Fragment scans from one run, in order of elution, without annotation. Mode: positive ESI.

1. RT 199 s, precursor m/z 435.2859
59.062(2)
127.013(28)
165.023(5)
183.039(2)
217.018(17)
314.982(11)
400.337(8)
435.284(100)

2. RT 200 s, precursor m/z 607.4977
195.035(4)
217.015(4)
323.228(85)
341.230(17)
413.267(7)
487.232(12)
547.271(8)
549.353(9)
571.346(5)
572.475(23)
607.497(100)

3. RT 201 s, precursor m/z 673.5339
195.037(6)
329.242(100)
367.280(18)
389.267(4)
671.380(4)
673.528(67)

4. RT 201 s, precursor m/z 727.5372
309.208(17)
323.222(19)
327.215(7)
341.237(7)
383.243(11)
383.260(6)
441.991(4)
443.267(28)
607.500(22)
625.513(3)
667.516(100)
727.536(17)

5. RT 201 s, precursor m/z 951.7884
309.204(3)
607.489(13)
667.518(100)
891.752(11)
951.785(12)

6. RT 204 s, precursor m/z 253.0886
59.063(37)
116.968(64)
134.978(5)
195.035(100)
253.090(11)

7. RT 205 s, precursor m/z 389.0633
116.968(29)
134.982(4)
195.036(100)
371.052(22)
389.066(7)

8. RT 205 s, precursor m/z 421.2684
59.060(8)
59.066(3)
113.001(28)
169.025(100)
256.963(5)
275.011(14)
300.991(11)
326.042(12)

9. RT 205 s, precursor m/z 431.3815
59.066(3)
114.104(3)
116.968(21)
121.105(4)
134.982(6)
161.032(5)
191.143(3)
193.157(4)
195.036(69)
211.167(6)
228.190(8)
237.062(4)
237.083(100)
244.182(4)
389.252(5)
413.328(15)
431.382(25)

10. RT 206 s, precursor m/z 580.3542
116.963(4)
116.973(5)
195.038(100)
544.485(10)
562.493(6)
580.362(15)

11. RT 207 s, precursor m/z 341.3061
57.071(2)
59.063(40)
85.101(2)
91.057(4)
152.065(12)
165.073(12)
171.056(7)
182.076(2)
215.024(6)
221.012(4)
228.088(4)
229.042(17)
247.047(2)
258.961(3)
259.054(5)
296.296(10)
304.904(3)
322.987(5)
323.212(2)
323.228(5)
323.250(2)
341.307(100)

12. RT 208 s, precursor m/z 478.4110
59.066(21)
100.110(21)
116.970(32)
140.071(21)
195.034(93)
196.036(5)
415.346(36)
442.364(44)
443.320(15)
460.377(100)

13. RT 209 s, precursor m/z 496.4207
59.062(3)
89.062(10)
104.109(8)
124.997(2)
133.087(10)
177.112(4)
184.071(54)
195.122(3)
283.176(48)
417.368(3)
425.383(4)
433.408(4)
443.384(3)
443.403(3)
461.357(4)
461.380(4)
461.399(7)
478.328(26)
479.366(2)
479.393(8)
479.409(8)
496.419(100)

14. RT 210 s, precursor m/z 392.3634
59.063(100)
59.085(3)
71.086(8)
121.029(5)
149.024(85)
150.026(41)
163.074(8)
167.034(10)
168.041(6)
256.269(17)
271.952(4)
280.158(5)
357.273(4)
357.299(7)
375.209(3)
392.360(52)

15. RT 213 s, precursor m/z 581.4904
59.063(25)
164.920(3)
195.036(28)
196.042(9)
501.371(5)
527.499(7)
545.487(19)
563.498(22)
581.485(100)

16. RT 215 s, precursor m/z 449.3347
59.063(100)
116.967(5)
195.037(14)
255.007(17)
262.840(3)
279.229(8)
282.059(3)
342.304(6)
342.315(11)
367.280(7)
391.360(3)
414.330(25)
431.023(6)
431.355(5)
431.388(4)
432.334(15)
432.357(11)
449.336(71)

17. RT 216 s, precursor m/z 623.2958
59.062(12)
265.179(1)
295.005(1)
329.259(4)
371.050(3)
371.063(9)
429.109(7)
429.213(1)
429.237(3)
429.264(2)
429.319(2)
429.372(2)
487.233(5)
528.213(1)
540.963(2)
558.281(1)
561.232(1)
561.270(7)
563.211(2)
563.267(4)
565.074(2)
623.301(100)

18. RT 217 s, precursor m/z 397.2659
59.063(3)
119.071(3)
119.086(5)
149.024(22)
150.028(12)
195.041(5)
216.949(5)
217.016(4)
238.995(3)
256.967(6)
262.152(5)
277.026(9)
314.988(4)
323.226(100)
337.085(4)
341.239(26)
379.300(6)
380.218(9)
397.265(57)

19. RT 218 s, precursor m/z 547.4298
59.063(14)
195.035(4)
217.016(2)
232.984(2)
238.088(2)
250.989(2)
275.207(2)
323.223(3)
324.909(3)
353.150(2)
353.225(4)
397.259(2)
427.008(15)
445.020(5)
487.027(9)
487.256(4)
487.269(1)
487.293(5)
488.283(4)
513.353(4)
529.481(3)
547.429(100)

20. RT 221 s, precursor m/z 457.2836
323.226(100)
341.238(25)
396.983(3)
397.261(18)
457.285(92)

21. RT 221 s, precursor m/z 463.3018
104.994(6)
329.242(7)
381.297(100)
403.278(16)
463.297(24)

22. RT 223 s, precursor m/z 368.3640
59.063(100)
109.107(5)
149.021(23)
295.226(13)
307.976(7)
310.311(18)
333.206(33)
368.368(16)

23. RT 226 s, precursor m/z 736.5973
245.159(4)
267.270(10)
268.271(10)
269.275(3)
323.231(4)
341.306(44)
342.309(63)
343.312(32)
359.316(61)
360.319(91)
361.321(55)
376.342(28)
377.345(48)
378.289(81)
378.348(32)
415.267(5)
557.441(100)
557.943(5)
736.596(19)

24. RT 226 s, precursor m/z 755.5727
323.227(39)
341.237(11)
397.269(100)
415.273(35)
489.296(7)
530.382(5)
576.430(16)
663.507(26)
663.530(20)
681.526(43)

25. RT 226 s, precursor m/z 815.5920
323.225(20)
341.234(6)
397.262(10)
415.271(6)
457.282(98)
475.293(3)
663.521(9)
681.529(10)
755.566(44)
815.588(100)

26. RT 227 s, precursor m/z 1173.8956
457.280(25)
755.562(24)
815.585(100)
1173.900(7)

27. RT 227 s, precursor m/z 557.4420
131.002(3)
223.049(6)
245.159(9)
323.225(21)
341.236(5)
341.306(4)
378.289(100)
415.275(9)
557.443(75)

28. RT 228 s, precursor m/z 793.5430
323.226(13)
324.231(2)
325.237(1)
341.237(4)
342.239(2)
381.296(8)
397.262(7)
398.258(1)
399.268(2)
415.274(7)
416.288(1)
435.242(5)
435.376(9)
489.318(1)
599.469(2)
663.518(9)
665.525(2)
681.536(12)
683.540(2)
755.575(14)
757.578(8)
793.543(100)

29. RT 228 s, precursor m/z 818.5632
323.226(12)
341.238(3)
397.262(5)
460.258(61)
478.269(3)
755.567(4)
756.574(2)
818.564(100)

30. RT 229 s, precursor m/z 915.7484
378.289(48)
557.443(100)
736.594(17)

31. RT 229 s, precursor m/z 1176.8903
460.258(16)
755.569(15)
756.573(23)
818.562(100)
1176.898(6)

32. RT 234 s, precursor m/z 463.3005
104.993(8)
329.241(7)
381.297(100)
403.278(21)
463.297(30)

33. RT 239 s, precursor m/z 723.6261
365.327(100)
529.445(9)
723.621(18)

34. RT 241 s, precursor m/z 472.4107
59.063(36)
205.992(2)
301.133(13)
323.223(10)
338.179(6)
338.197(8)
338.211(21)
341.304(16)
356.200(7)
356.217(5)
391.379(6)
391.410(2)
409.408(29)
412.244(13)
413.265(31)
413.276(13)
437.408(18)
454.251(24)
454.273(8)
455.344(3)
455.409(5)
472.409(100)

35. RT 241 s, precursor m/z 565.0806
195.035(24)
310.994(5)
329.007(13)
353.046(4)
371.054(100)
565.073(6)

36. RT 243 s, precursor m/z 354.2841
59.054(11)
67.059(7)
88.079(21)
96.091(8)
99.045(10)
101.095(8)
103.075(34)
109.105(20)
121.098(4)
135.123(5)
148.891(11)
163.136(17)
175.132(42)
232.990(3)
233.988(12)
250.978(6)
294.007(17)
320.306(36)
337.333(73)
337.355(7)
354.281(100)

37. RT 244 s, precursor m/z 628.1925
171.083(4)
207.026(4)
223.063(24)
266.999(21)
281.051(21)
297.081(7)
341.020(19)
355.068(90)
371.101(100)
389.103(5)
429.076(6)
429.097(5)
445.115(25)
445.142(10)
474.209(8)
517.253(3)
593.159(11)
611.164(3)
611.282(6)
628.201(66)

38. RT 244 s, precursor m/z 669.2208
59.064(22)
195.031(5)
669.220(100)

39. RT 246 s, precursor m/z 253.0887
59.063(39)
88.937(3)
116.968(65)
134.978(6)
195.036(100)
253.088(11)

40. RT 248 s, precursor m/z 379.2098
95.085(6)
101.059(8)
149.023(73)
185.094(6)
195.037(13)
196.940(7)
214.954(100)
217.007(7)
256.965(33)
256.996(10)
257.967(15)
258.965(34)
276.967(24)
280.095(13)
318.974(23)
334.947(9)
344.312(28)
361.257(6)
362.230(9)
362.317(12)
362.340(9)
379.204(62)

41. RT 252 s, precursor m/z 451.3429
59.062(79)
60.065(9)
173.135(3)
390.975(12)
433.315(7)
451.344(100)

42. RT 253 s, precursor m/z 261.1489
98.975(100)
99.981(32)
116.989(9)
129.063(15)
133.067(15)
158.998(27)
159.042(16)
160.003(16)
160.037(22)
201.041(18)

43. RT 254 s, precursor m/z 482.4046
71.087(2)
89.060(6)
133.086(12)
177.111(2)
177.117(2)
195.123(3)
227.196(3)
283.175(52)
315.282(3)
422.135(3)
422.348(2)
423.304(6)
423.318(5)
465.371(18)
465.404(9)
482.402(100)

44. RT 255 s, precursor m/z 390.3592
57.072(6)
71.087(3)
95.086(4)
97.102(3)
109.103(4)
116.966(5)
137.132(3)
195.035(12)
196.039(15)
281.285(24)
299.291(6)
311.294(55)
355.319(100)
373.329(79)
390.356(11)

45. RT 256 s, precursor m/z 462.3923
151.073(10)
165.093(13)
166.084(3)
189.089(3)
191.107(3)
203.104(18)
341.015(7)
367.347(10)
399.354(7)
403.362(10)
420.361(13)
427.354(19)
429.085(35)
444.377(91)
444.414(5)
445.116(10)
445.142(10)
445.361(20)
462.388(100)

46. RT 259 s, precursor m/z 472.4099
59.060(52)
59.064(94)
351.256(14)
352.253(69)
352.267(69)
409.400(60)
412.296(75)
413.262(100)

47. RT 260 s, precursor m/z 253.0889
59.063(40)
116.968(65)
134.980(4)
195.036(100)
253.091(8)

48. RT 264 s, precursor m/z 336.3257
81.071(4)
121.106(3)
134.982(5)
169.163(5)
192.935(3)
234.973(11)
237.082(6)
277.016(6)
278.181(7)
295.035(9)
301.294(18)
319.303(62)
336.324(100)

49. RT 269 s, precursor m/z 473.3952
59.063(100)
116.969(4)
195.035(32)
237.081(12)
279.096(17)
413.263(12)
414.262(5)
473.396(83)

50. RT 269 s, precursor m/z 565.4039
116.969(4)
133.102(3)
195.034(16)
197.137(3)
217.164(4)
283.205(4)
295.204(4)
310.991(3)
329.007(6)
335.234(5)
349.249(7)
353.040(3)
361.243(3)
371.052(42)
374.258(3)
413.323(6)
419.285(5)
427.293(8)
431.339(4)
485.334(5)
548.331(3)
565.400(100)

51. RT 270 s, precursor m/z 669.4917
59.062(1)
486.424(15)
607.397(2)
610.416(31)
669.489(100)

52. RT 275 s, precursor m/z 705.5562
184.074(41)
195.040(2)
223.063(1)
224.077(2)
281.052(2)
283.050(2)
339.270(2)
342.022(2)
356.072(3)
358.057(2)
368.259(13)
368.344(2)
374.101(2)
414.295(11)
451.319(8)
451.340(2)
465.347(1)
643.233(4)
670.542(2)
687.558(2)
688.548(17)
705.551(100)

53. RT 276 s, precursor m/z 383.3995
57.073(1)
59.061(1)
69.071(1)
81.069(2)
95.085(2)
109.101(1)
121.099(1)
157.099(1)
171.115(1)
175.111(1)
321.315(1)
338.338(17)
339.010(1)
365.325(2)
383.398(100)

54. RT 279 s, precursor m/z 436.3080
98.977(2)
149.023(3)
374.269(9)
376.287(67)
394.299(15)
436.308(100)

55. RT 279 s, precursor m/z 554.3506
217.018(100)
360.323(3)
371.101(4)
554.353(28)

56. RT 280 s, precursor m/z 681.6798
344.348(100)
681.682(21)

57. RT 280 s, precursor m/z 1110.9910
376.280(4)
436.310(83)
773.639(100)
1048.765(6)
1110.997(7)

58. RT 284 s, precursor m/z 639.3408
59.063(8)
454.122(4)
509.184(6)
510.189(15)
566.250(15)
621.305(3)
622.310(100)
639.339(73)

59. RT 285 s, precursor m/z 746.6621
360.321(37)
409.326(100)
746.656(13)

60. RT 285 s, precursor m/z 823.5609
184.075(15)
185.074(3)
409.329(3)
437.328(2)
486.308(2)
643.294(3)
719.290(5)
805.512(4)
805.556(64)
823.557(100)

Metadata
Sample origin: Homo sapiens
Sample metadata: material: fasted plasma; clinical group: healthy control; method: positive mode QTOF
Title: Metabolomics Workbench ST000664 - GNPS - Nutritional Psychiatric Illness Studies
